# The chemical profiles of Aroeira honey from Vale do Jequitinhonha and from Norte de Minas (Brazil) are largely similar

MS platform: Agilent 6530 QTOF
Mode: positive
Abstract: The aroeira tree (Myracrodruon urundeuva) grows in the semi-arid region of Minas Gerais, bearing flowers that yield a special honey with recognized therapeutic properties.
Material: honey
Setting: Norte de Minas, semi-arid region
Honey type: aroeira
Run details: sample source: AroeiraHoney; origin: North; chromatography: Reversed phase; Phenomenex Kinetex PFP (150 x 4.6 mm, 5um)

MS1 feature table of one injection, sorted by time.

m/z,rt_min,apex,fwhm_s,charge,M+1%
140.985,2.40,1.7e3,8,-,-
349.071,2.40,1.7e3,4,-,-
453.030,2.40,1.7e3,6,-,-
434.171,2.40,1.7e3,7,-,-
394.170,2.40,1.6e3,3,-,-
110.013,2.40,1.6e3,6,-,-
211.020,2.40,1.5e3,2,-,-
254.112,2.40,1.5e3,3,-,-
432.157,2.40,1.4e3,3,-,-
422.166,2.40,1.3e3,4,-,-
198.077,2.40,1.3e3,4,-,-
112.040,2.40,1.3e3,4,-,-
236.991,2.40,1.1e3,3,-,-
156.958,2.40,1.0e3,3,-,-
396.151,2.41,4.1e3,8,1,24
216.978,2.41,3.7e3,8,-,-
102.055,2.41,3.6e3,4,-,-
172.060,2.41,3.2e3,4,-,-
452.176,2.41,2.6e3,3,-,-
183.049,2.41,2.5e3,4,-,-
453.173,2.41,2.3e3,5,-,-
272.114,2.41,2.3e3,3,-,-
198.969,2.41,2.2e3,8,-,-
118.050,2.41,1.8e3,3,-,-
101.008,2.41,1.5e3,6,-,-
650.249,2.41,1.2e3,5,-,-
214.069,2.41,1.0e3,3,-,-
184.058,2.41,1.0e3,5,-,-
576.208,2.41,9.9e2,7,-,-
337.023,2.42,4.1e3,3,-,-
261.029,2.42,4.0e3,5,-,-
542.154,2.42,3.6e3,3,-,-
294.118,2.42,3.1e3,5,-,-
739.157,2.42,2.9e3,7,-,-
525.665,2.42,2.7e3,2,-,-
435.638,2.42,2.1e3,4,2,85
434.119,2.42,1.7e3,2,-,-
577.109,2.42,1.6e3,6,-,-
642.236,2.42,1.6e3,11,-,-
624.223,2.42,1.6e3,7,-,-
